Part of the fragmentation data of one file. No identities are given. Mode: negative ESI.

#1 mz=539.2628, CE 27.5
{"peak_list": [[539.2622,100.00],[453.1805,3.60],[453.1210,3.60],[312.2266,3.70],[311.2227,45.90],[294.2162,1.90],[293.2126,11.50],[227.0327,5.10],[211.1335,12.50],[199.1329,1.80],[197.1177,6.40],[193.1229,2.10],[191.0555,6.70],[181.1223,2.90],[171.1017,7.00],[171.0050,2.70],[169.1223,2.20],[152.9949,46.80],[139.1116,2.10],[129.0909,2.20],[113.0961,2.10],[99.0802,1.80],[96.9682,3.00],[96.9590,9.60],[85.0281,1.80],[78.9578,33.40],[69.0332,2.10],[59.0124,3.20]]}

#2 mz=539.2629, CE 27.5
{"peak_list": [[539.2622,100.00],[495.1911,3.50],[453.1802,4.40],[453.1220,2.30],[447.2169,2.50],[312.2261,5.60],[311.2228,48.10],[293.2122,9.80],[245.0422,2.00],[227.0323,5.20],[211.1334,14.60],[199.1335,5.90],[197.1176,9.50],[191.0555,4.20],[183.1383,2.10],[181.1225,4.00],[171.1016,2.10],[171.0053,3.00],[169.1225,2.40],[152.9949,50.00],[129.0911,3.20],[113.0960,2.20],[99.0803,2.10],[96.9681,3.00],[96.9589,14.10],[79.9560,2.20],[78.9578,34.50],[59.0126,3.30]]}

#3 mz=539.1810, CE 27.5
{"peak_list": [[539.1769,50.00],[496.1947,6.60],[495.1905,42.90],[454.1840,11.80],[453.1811,93.12],[256.9965,3.10],[241.0020,4.40],[103.0025,13.50],[98.9548,14.29],[96.9589,100.00],[95.9512,4.50],[79.9560,19.49],[59.0125,18.80]]}

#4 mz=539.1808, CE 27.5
{"peak_list": [[539.1749,35.11],[496.1943,5.20],[495.1906,37.21],[454.1840,10.60],[453.1808,77.00],[452.1535,3.20],[103.0026,12.20],[98.9547,15.50],[96.9589,100.00],[95.9511,4.20],[79.9561,17.30],[71.0125,3.80],[59.0125,16.50]]}

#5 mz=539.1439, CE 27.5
{"peak_list": [[539.1453,20.70],[496.1575,5.30],[495.1550,45.61],[453.1427,23.30],[283.0133,4.80],[241.0019,10.80],[164.9853,8.40],[103.0025,7.50],[101.0232,3.70],[98.9547,9.50],[96.9588,100.00],[80.9638,5.00],[79.9560,8.50],[59.0125,12.20]]}

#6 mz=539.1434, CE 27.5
{"peak_list": [[539.1434,23.21],[496.1564,8.20],[495.1540,60.30],[453.1409,26.61],[415.1970,5.80],[373.1867,10.40],[241.0012,4.40],[164.9855,8.20],[103.0025,9.10],[101.0232,5.60],[98.9548,6.30],[96.9589,100.00],[95.9510,4.60],[85.0282,4.30],[80.9639,5.50],[79.9561,15.80],[71.0125,5.80],[59.0125,18.70]]}

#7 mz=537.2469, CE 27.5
{"peak_list": [[537.2466,100.00],[450.2336,3.30],[310.2096,2.50],[309.2071,24.40],[292.1999,4.80],[291.1967,37.70],[247.2067,6.60],[227.0321,5.70],[210.1210,2.80],[209.1176,24.80],[193.1593,3.30],[171.0054,3.90],[167.1069,3.00],[165.1275,8.60],[163.1122,4.10],[153.9979,2.80],[152.9949,68.12],[139.1122,4.00],[125.0963,7.30],[123.0803,2.60],[97.0647,3.00],[96.9683,3.10],[96.9588,3.40],[83.0488,2.50],[83.0127,5.10],[81.0331,2.60],[78.9577,43.31],[59.0126,4.10]]}

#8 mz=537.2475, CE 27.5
{"peak_list": [[537.2465,100.00],[493.1722,4.30],[451.1571,12.90],[309.2070,28.49],[291.1962,7.00],[245.0416,5.00],[227.0318,4.30],[211.1339,7.20],[198.1216,3.70],[197.1176,48.10],[191.0555,19.60],[171.0058,4.10],[169.1219,5.50],[152.9950,49.90],[135.0439,5.40],[111.0804,13.60],[98.9545,3.60],[97.0282,3.40],[96.9588,29.10],[93.0333,4.20],[87.0077,3.50],[85.0281,5.20],[79.9558,4.80],[78.9577,34.01],[71.0125,4.10],[69.0332,11.50],[61.9870,8.30],[59.0125,12.40]]}

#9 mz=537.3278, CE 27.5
{"peak_list": [[537.3279,100.00],[493.1773,8.20],[452.1667,3.20],[451.1650,18.99],[376.2784,4.70],[375.2753,34.01],[217.1437,16.39],[191.0551,5.80],[187.1333,2.50],[179.0553,6.70],[177.0184,13.90],[166.0502,3.60],[161.0451,4.20],[119.0339,12.30],[113.0233,14.79],[103.0025,2.50],[101.0233,25.29],[96.9589,23.60],[89.0232,29.91],[87.0075,3.20],[85.0283,12.70],[83.0125,4.10],[79.9559,3.60],[73.0282,12.00],[72.9920,4.50],[71.0125,38.60],[59.0125,48.39],[58.0047,2.70]]}

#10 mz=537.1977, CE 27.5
{"peak_list": [[537.2031,8.10],[340.1277,14.50],[339.1235,100.00],[327.1238,26.29],[324.1008,15.00],[323.0927,5.90],[309.1131,20.70],[294.0887,14.10],[279.0670,16.10],[278.0949,10.60],[263.0710,15.91],[251.0709,6.00],[187.0393,8.20],[179.0551,18.01],[160.0520,6.30],[151.0391,59.72],[136.0155,51.12],[119.0339,38.79],[113.0234,24.50],[109.0285,11.90],[101.0232,36.40],[89.0231,93.02],[87.0076,6.00],[85.0282,13.20],[72.9918,7.20],[71.0125,64.89],[59.0125,99.90],[58.0046,5.70]]}

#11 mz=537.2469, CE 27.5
{"peak_list": [[537.2468,100.00],[310.2108,2.50],[309.2071,23.30],[292.1992,3.70],[291.1966,28.00],[247.2059,6.90],[245.0429,2.80],[227.0324,4.30],[210.1204,3.00],[209.1177,30.81],[191.0549,3.10],[181.1224,4.00],[171.0059,2.80],[167.1066,3.20],[165.1277,7.20],[163.1115,5.00],[152.9949,51.51],[139.1118,3.30],[125.0960,5.60],[123.0807,2.40],[97.0647,2.60],[96.9684,3.50],[83.0490,2.70],[83.0127,5.40],[78.9578,39.60],[69.0332,3.30],[59.0125,3.20],[57.0332,2.90]]}

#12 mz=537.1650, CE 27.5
{"peak_list": [[537.1641,34.69],[494.1777,4.90],[493.1747,34.20],[452.1673,9.20],[451.1639,82.71],[241.0022,4.70],[164.9855,3.90],[103.0025,9.80],[96.9589,100.00],[80.9639,3.40],[79.9560,7.10],[59.0125,13.90]]}

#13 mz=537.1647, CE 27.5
{"peak_list": [[537.1647,64.40],[494.1795,6.30],[493.1749,45.29],[452.1678,12.50],[451.1641,99.90],[309.2072,8.50],[241.0019,5.40],[197.1180,4.70],[191.0557,8.30],[152.9953,11.20],[103.0025,12.60],[97.0282,3.30],[96.9589,100.00],[95.9510,5.80],[80.9640,3.10],[79.9561,11.00],[78.9577,10.50],[59.0125,17.20]]}

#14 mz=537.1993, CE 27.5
{"peak_list": [[537.1990,6.50],[493.1664,7.60],[451.1551,14.60],[343.1406,7.90],[283.1190,16.30],[241.1078,12.00],[199.0970,33.01],[194.0529,5.40],[193.0499,100.00],[191.0552,4.60],[178.0264,44.80],[155.1069,24.10],[149.0599,19.20],[139.0389,5.30],[137.0962,4.70],[137.0235,11.50],[134.0363,69.09],[101.0233,3.10],[98.9549,7.50],[96.9589,18.99],[87.0439,8.40],[85.0283,3.30],[59.0125,8.30]]}

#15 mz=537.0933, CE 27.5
{"peak_list": [[537.0892,3.30],[493.1667,21.59],[493.1005,11.20],[452.1572,4.40],[451.1555,43.41],[451.0886,3.10],[450.1520,7.40],[449.1466,3.20],[283.0128,11.80],[241.0021,14.40],[209.0811,3.50],[194.0576,3.20],[179.0340,4.10],[103.0025,8.60],[98.9547,19.40],[96.9589,100.00],[79.9561,5.90],[59.0125,12.30]]}

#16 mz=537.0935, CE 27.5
{"peak_list": [[537.0897,6.70],[493.1632,4.00],[493.1012,20.20],[451.1505,10.90],[451.0888,8.60],[283.0129,15.20],[241.0020,17.90],[209.0814,6.40],[194.0578,5.80],[179.0341,7.50],[152.9852,3.50],[103.0024,5.30],[98.9547,9.90],[96.9588,100.00],[79.9560,6.30],[59.0125,9.50]]}

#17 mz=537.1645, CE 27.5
{"peak_list": [[537.1637,34.01],[494.1768,5.20],[493.1747,38.31],[452.1676,14.90],[451.1637,100.00],[256.9974,4.90],[241.0021,5.40],[164.9854,3.60],[103.0025,11.90],[98.9547,4.10],[96.9589,97.31],[95.9511,4.50],[79.9561,15.00],[59.0125,18.01]]}

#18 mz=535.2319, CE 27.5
{"peak_list": [[535.2305,100.00],[491.1606,11.80],[450.1500,5.10],[449.1485,35.60],[307.1913,16.30],[289.1810,26.49],[245.1907,13.50],[245.0434,4.00],[227.0316,6.80],[225.1122,3.80],[209.1179,19.60],[207.1019,3.90],[191.1433,6.20],[191.0552,12.00],[185.1178,4.50],[171.0058,5.60],[163.1120,6.40],[152.9949,65.82],[125.0960,7.20],[97.0647,4.10],[96.9589,33.79],[93.0332,3.90],[83.0125,3.70],[81.0332,3.60],[78.9578,45.70],[69.0332,4.70],[61.9869,4.60],[59.0125,11.70]]}

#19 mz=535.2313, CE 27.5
{"peak_list": [[535.2310,100.00],[307.1916,19.10],[289.1808,25.49],[245.1910,9.10],[227.0326,5.00],[225.1122,4.60],[209.1176,22.09],[207.1019,4.90],[191.1433,5.90],[191.0549,2.80],[185.1176,5.30],[181.1225,2.70],[171.0055,4.40],[163.1117,6.30],[152.9949,70.51],[137.0961,3.70],[125.0963,6.60],[123.0441,3.30],[97.0646,3.10],[97.0281,3.70],[96.9682,4.70],[96.9588,5.10],[83.0488,2.70],[83.0127,5.30],[81.0334,2.90],[78.9577,47.00],[61.9869,4.00],[59.0124,4.90]]}

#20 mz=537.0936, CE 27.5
{"peak_list": [[537.0889,8.20],[494.1044,3.40],[493.1642,5.80],[493.1006,22.60],[451.1512,13.40],[451.0876,9.80],[450.1511,3.20],[283.0129,16.89],[241.0020,19.49],[209.0814,6.30],[194.0579,5.10],[179.0343,7.00],[103.0025,5.80],[98.9547,12.00],[96.9589,100.00],[79.9560,6.90],[59.0125,9.80]]}

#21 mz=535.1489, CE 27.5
{"peak_list": [[535.1489,38.79],[492.1620,6.70],[491.1593,36.11],[450.1514,10.30],[449.1484,75.29],[241.0016,4.60],[164.9856,4.20],[103.0024,8.00],[96.9589,100.00],[79.9560,6.40],[59.0125,10.80]]}

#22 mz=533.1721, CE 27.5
{"peak_list": [[192.0587,4.30],[191.0553,100.00],[93.0333,3.80],[85.0282,10.50]]}

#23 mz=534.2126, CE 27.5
{"peak_list": [[534.2116,3.70],[307.0809,5.80],[306.0765,100.00],[288.0667,6.80],[272.0887,20.10],[254.0782,11.30],[210.0885,10.30],[191.0552,4.80],[179.0454,9.30],[160.0061,10.80],[153.0661,3.60],[146.0449,4.50],[143.0452,47.51],[135.0552,3.50],[128.0343,38.21],[127.0503,3.10],[99.0550,11.50],[96.9588,4.50],[87.0551,3.80],[86.0235,6.10],[74.0235,16.10],[71.0125,3.30],[61.9871,3.50],[59.0125,4.10],[58.0285,6.30]]}

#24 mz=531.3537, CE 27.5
{"peak_list": [[489.3438,15.20],[471.3324,11.10],[191.0555,6.00],[161.0451,3.60],[113.0234,6.10],[101.0231,6.10],[93.0333,6.40],[85.0282,7.80],[73.0282,3.10],[71.0126,11.60],[61.9870,4.40],[59.0125,100.00]]}

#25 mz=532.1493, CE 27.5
{"peak_list": [[532.1492,21.50],[472.1300,4.50],[459.0967,19.30],[392.1099,4.50],[391.1069,43.31],[241.0021,25.81],[191.0556,8.50],[163.0393,7.30],[152.9851,3.60],[149.0960,4.60],[119.0492,13.90],[96.9589,100.00],[79.9560,7.60],[59.0125,3.60]]}

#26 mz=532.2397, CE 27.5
{"peak_list": [[491.3593,5.90],[473.3501,5.00],[307.2278,18.99],[191.0550,5.80],[152.9949,4.00],[96.9588,6.80],[78.9577,4.30],[71.0123,5.00],[61.9870,100.00],[59.0125,44.90]]}

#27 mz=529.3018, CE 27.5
{"peak_list": [[294.2156,9.80],[293.2122,100.00],[275.2014,5.90],[253.0927,30.81],[223.1334,6.10],[195.1385,8.80],[191.0554,29.71],[173.0448,4.40],[135.0443,5.50],[113.0232,3.70],[101.0232,6.60],[93.0334,8.50],[89.0232,5.80],[85.0283,4.20],[71.0125,7.50],[69.0333,6.60],[59.0125,10.90]]}

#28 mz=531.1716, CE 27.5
{"peak_list": [[481.1721,3.30],[449.1473,3.60],[369.1188,3.10],[192.0585,4.80],[191.0554,100.00],[173.0448,11.50],[137.0235,4.30],[127.0390,3.30],[121.0286,5.20],[111.0439,3.90],[96.9589,12.00],[93.0334,23.00],[87.0076,7.20],[85.0282,12.20],[71.0125,4.50],[69.0333,4.60],[59.0126,6.00]]}

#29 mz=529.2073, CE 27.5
{"peak_list": [[529.2093,33.50],[293.2122,7.20],[253.0920,3.40],[191.0555,8.20],[173.0447,68.31],[135.0441,6.70],[134.0362,10.20],[111.0441,14.50],[93.0333,100.00],[87.0075,21.50],[71.0125,6.00],[69.0332,8.60],[67.0176,16.39],[60.9918,5.40],[59.0124,3.50]]}

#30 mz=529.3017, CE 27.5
{"peak_list": [[294.2156,9.60],[293.2122,100.00],[275.2013,5.90],[253.0926,32.30],[223.1333,6.10],[195.1384,9.20],[191.0553,8.30],[161.0448,3.60],[113.0232,3.50],[101.0232,6.70],[93.0334,3.30],[89.0232,5.70],[71.0125,6.70],[59.0125,9.10]]}

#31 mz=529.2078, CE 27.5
{"peak_list": [[529.2117,15.30],[447.1331,4.50],[352.0799,11.40],[351.0731,6.50],[308.0901,9.80],[307.0835,4.30],[191.0555,17.80],[179.0341,5.20],[173.0447,58.59],[155.0341,4.00],[151.0389,3.10],[135.0442,25.61],[134.0364,12.30],[129.0184,3.10],[111.0441,13.00],[93.0334,100.00],[87.0075,19.80],[71.0125,7.10],[69.0333,7.80],[67.0176,13.70],[61.9871,8.70],[60.9917,5.30],[59.0124,3.70]]}

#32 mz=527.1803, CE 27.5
{"peak_list": [[527.1801,100.00],[365.0511,6.80],[299.0432,2.40],[225.0070,16.70],[209.1178,3.00],[206.9966,2.50],[203.0191,33.01],[185.0085,7.90],[179.0342,5.70],[164.9854,10.50],[152.9855,5.90],[148.9905,5.30],[135.0441,5.40],[134.9748,5.10],[125.0234,2.80],[122.9746,2.50],[106.9797,2.90],[99.0076,3.30],[97.0283,9.00],[96.9588,5.40],[94.9796,14.60],[87.0076,2.50],[85.0283,3.50],[80.9639,56.79],[79.9560,9.70],[78.9846,5.10],[71.0125,8.00],[69.0332,13.40]]}

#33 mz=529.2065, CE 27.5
{"peak_list": [[529.2104,21.40],[352.0797,9.00],[351.0715,4.70],[308.0900,9.00],[293.2118,7.20],[191.0553,10.90],[179.0337,3.30],[177.1279,3.30],[173.0448,57.42],[151.0393,3.10],[135.0443,21.00],[134.0363,10.40],[111.0440,15.50],[99.0075,3.10],[93.0334,100.00],[87.0075,20.61],[81.0334,3.10],[71.0125,6.20],[69.0333,9.90],[67.0176,14.60],[60.9918,5.70],[59.0126,3.80]]}

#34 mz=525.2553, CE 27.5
{"peak_list": [[481.1365,7.60],[439.1255,14.00],[241.0021,3.10],[193.0499,8.60],[191.0553,26.49],[164.0424,3.40],[163.0392,42.50],[149.0446,79.20],[134.0361,6.30],[131.0340,32.59],[119.0491,22.40],[119.0343,6.60],[113.0232,11.10],[101.0232,46.19],[96.9589,24.50],[93.0333,3.60],[89.0232,100.00],[87.0076,4.60],[85.0283,9.30],[73.0282,5.90],[72.9919,5.10],[71.0125,62.79],[69.0333,3.60],[59.0125,82.62],[58.0046,3.20]]}

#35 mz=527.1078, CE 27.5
{"peak_list": [[527.1073,13.10],[483.1175,13.10],[441.1016,4.60],[327.0025,5.10],[283.0128,36.89],[241.0020,32.30],[155.1068,4.90],[152.9854,3.80],[134.9747,3.20],[103.0025,3.40],[96.9589,100.00],[59.0125,7.00]]}

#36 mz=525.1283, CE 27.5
{"peak_list": [[525.1279,56.10],[482.1424,5.80],[481.1383,43.70],[440.1315,11.40],[439.1278,100.00],[421.1189,4.20],[241.0018,7.70],[164.9853,5.40],[103.0025,9.90],[96.9589,97.12],[80.9640,3.60],[79.9560,4.40],[59.0125,13.10]]}

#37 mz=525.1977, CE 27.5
{"peak_list": [[525.1992,63.09],[439.1733,3.60],[343.1396,11.80],[283.1186,18.99],[241.1077,11.90],[199.0969,36.21],[191.1066,4.10],[191.0548,3.40],[182.0531,4.00],[181.0835,4.40],[181.0498,100.00],[179.1069,4.90],[155.1068,48.61],[137.0960,8.40],[137.0598,46.19],[135.0443,9.70],[121.0284,10.50],[119.0492,7.40],[109.0646,6.40],[109.0284,11.50],[101.0234,3.10],[97.0282,3.10],[96.9589,11.40],[87.0439,10.80],[85.0281,3.80],[71.0126,4.30],[69.0334,3.20],[59.0125,23.80]]}

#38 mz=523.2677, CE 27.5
{"peak_list": [[523.2674,100.00],[437.1850,2.90],[296.2314,9.30],[295.2278,91.80],[277.2172,22.50],[227.0321,5.30],[195.1383,22.40],[171.0054,3.60],[152.9949,49.71],[113.0962,2.80],[96.9589,3.90],[78.9578,31.69],[59.0125,3.40]]}

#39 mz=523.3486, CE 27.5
{"peak_list": [[523.3486,100.00],[362.2994,2.10],[361.2957,20.61],[201.1491,1.50],[191.0555,3.80],[171.1383,1.30],[161.0447,5.10],[159.0288,2.00],[129.0182,1.40],[119.0340,4.90],[113.0233,14.00],[111.0078,2.00],[101.0233,19.60],[99.0075,3.60],[96.9589,4.90],[95.0125,3.10],[93.0333,1.40],[89.0232,12.20],[87.0075,2.00],[85.0283,15.00],[83.0125,4.40],[73.0282,7.50],[72.9917,2.50],[71.0125,33.11],[59.0125,25.71],[58.0046,1.30],[57.0332,2.80],[55.0177,1.80]]}

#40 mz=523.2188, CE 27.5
{"peak_list": [[523.2184,100.00],[362.1693,12.90],[361.1654,98.49],[347.1488,4.30],[346.1423,11.90],[343.1544,5.00],[313.1441,4.80],[179.0704,8.50],[165.0549,27.39],[161.0601,3.30],[147.0442,5.70],[122.0365,12.20],[121.0285,9.80],[119.0340,3.50],[113.0233,7.70],[109.0282,4.80],[101.0232,15.91],[96.9589,12.60],[95.0125,3.10],[89.0232,10.70],[85.0282,8.90],[83.0126,4.00],[73.0282,5.40],[71.0125,21.50],[59.0125,24.69]]}

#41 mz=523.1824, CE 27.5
{"peak_list": [[479.1925,15.70],[343.1398,4.80],[283.1185,8.80],[241.1077,5.40],[199.0970,16.60],[179.0343,10.70],[155.1069,13.70],[152.0709,4.10],[136.0475,4.30],[135.0442,100.00],[96.9589,4.40],[87.0439,3.40]]}

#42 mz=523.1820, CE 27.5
{"peak_list": [[479.1599,4.40],[437.1487,10.60],[369.1548,3.40],[191.0555,8.90],[154.0220,4.00],[153.0184,100.00],[110.0317,3.10],[109.0284,83.20],[108.0207,3.40],[96.9589,16.80],[93.0333,3.30],[71.0126,3.50],[59.0125,5.30]]}

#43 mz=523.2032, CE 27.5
{"peak_list": [[523.2031,49.10],[362.1536,4.40],[361.1503,52.59],[301.1292,22.60],[271.1184,6.80],[241.1078,19.40],[213.1130,3.50],[200.0998,4.30],[199.0969,84.08],[181.0861,3.50],[169.1223,3.10],[156.1103,5.80],[155.1068,100.00],[137.0962,13.90],[101.0232,8.60],[96.9589,3.20],[89.0231,7.20],[87.0440,5.30],[73.0281,4.40],[71.0125,9.50],[59.0125,10.20]]}

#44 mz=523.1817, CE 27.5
{"peak_list": [[479.1587,7.70],[437.1488,17.20],[369.1552,3.80],[309.1339,3.20],[191.0556,4.30],[154.0217,3.90],[153.0185,100.00],[119.0492,5.60],[109.0284,76.71],[96.9589,21.80],[59.0125,6.70]]}

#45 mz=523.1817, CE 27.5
{"peak_list": [[361.2967,6.80],[199.0970,5.00],[191.0555,4.30],[180.0375,5.40],[179.0342,99.32],[155.1068,3.40],[136.0473,4.30],[135.0441,100.00],[101.0232,7.70],[96.9589,10.70],[89.0230,3.20],[85.0281,5.30],[73.0282,3.30],[71.0125,8.70],[59.0125,10.40]]}

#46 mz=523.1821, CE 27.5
{"peak_list": [[523.1839,12.90],[343.1394,3.60],[283.1189,3.30],[199.0971,6.00],[180.0377,4.30],[179.0343,83.01],[155.1069,3.70],[136.0474,4.50],[135.0442,100.00],[134.0365,3.60],[80.9639,4.20]]}

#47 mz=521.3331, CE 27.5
{"peak_list": [[521.3333,100.00],[440.9453,3.80],[360.2846,4.60],[359.2802,31.81],[201.1489,4.40],[191.0554,11.40],[187.1330,7.80],[167.0340,4.20],[161.0448,6.70],[159.0289,3.40],[153.0183,6.70],[135.0440,6.60],[119.0340,9.70],[113.0233,18.60],[109.0284,5.40],[101.0232,34.59],[99.0076,5.70],[96.9588,10.60],[95.0124,4.50],[93.0333,3.80],[89.0232,21.00],[87.0075,4.40],[85.0282,22.50],[83.0126,6.80],[73.0282,14.20],[71.0125,48.19],[59.0125,40.09],[55.0176,3.20]]}

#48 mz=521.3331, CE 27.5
{"peak_list": [[521.3329,100.00],[479.1949,1.00],[435.1472,1.00],[360.2839,1.30],[359.2804,9.20],[342.2736,2.80],[341.2694,23.30],[323.2596,1.90],[313.2385,0.90],[311.2587,3.60],[191.0555,3.50],[119.0337,1.90],[113.0234,4.40],[101.0233,7.50],[96.9589,6.30],[95.0126,1.60],[89.0232,8.40],[87.0073,0.90],[85.0283,4.30],[83.0125,1.30],[79.9561,0.90],[73.0280,1.40],[72.9918,1.50],[71.0126,14.60],[69.0332,1.30],[61.9870,14.00],[59.0125,24.00],[58.0045,1.00]]}

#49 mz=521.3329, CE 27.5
{"peak_list": [[521.3330,100.00],[360.2839,3.20],[359.2802,27.49],[191.0555,4.30],[187.1330,2.90],[171.1378,1.60],[161.0449,5.60],[159.0293,1.90],[123.0803,2.60],[119.0339,5.40],[113.0233,14.00],[111.0075,3.10],[101.0232,20.40],[99.0075,4.10],[96.9590,3.10],[95.0127,3.30],[93.0333,1.60],[89.0232,11.60],[87.0072,2.30],[85.0282,15.50],[83.0126,4.20],[73.0282,8.60],[72.9918,2.30],[71.0125,37.50],[69.0333,2.10],[59.0125,27.20],[57.0333,3.60],[55.0176,2.50]]}

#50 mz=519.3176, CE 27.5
{"peak_list": [[519.3172,100.00],[358.2682,1.70],[357.2647,11.60],[340.2581,2.60],[339.2538,22.60],[309.2435,3.30],[283.1912,1.60],[191.0554,3.90],[185.0081,1.10],[163.0392,2.60],[119.0490,3.00],[119.0338,1.60],[113.0231,4.60],[101.0232,7.90],[99.0076,1.20],[96.9589,7.20],[95.0128,1.30],[89.0232,8.80],[85.0283,5.40],[83.0125,1.40],[79.9561,1.70],[73.0281,1.40],[72.9918,1.40],[71.0125,14.20],[69.0333,2.70],[59.0125,21.59],[58.0047,1.00],[57.0332,1.10]]}

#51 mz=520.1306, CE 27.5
{"peak_list": [[413.1453,9.40],[359.2787,4.30],[255.0775,3.60],[210.0850,4.40],[209.0814,74.80],[194.0577,36.69],[191.0554,7.50],[179.0342,39.70],[161.0234,6.80],[153.0184,15.50],[135.0443,9.40],[113.0232,4.20],[109.0283,9.40],[101.0231,7.70],[96.9589,14.10],[89.0232,3.70],[87.0075,3.10],[85.0282,4.20],[71.0126,9.20],[61.9870,100.00],[59.0125,30.40]]}

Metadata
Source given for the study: Oenanthe javanica
Instrument: Q Exactive
Data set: Reference metabolome of Oenanthe javanica, several tissues, redundant spectra removed
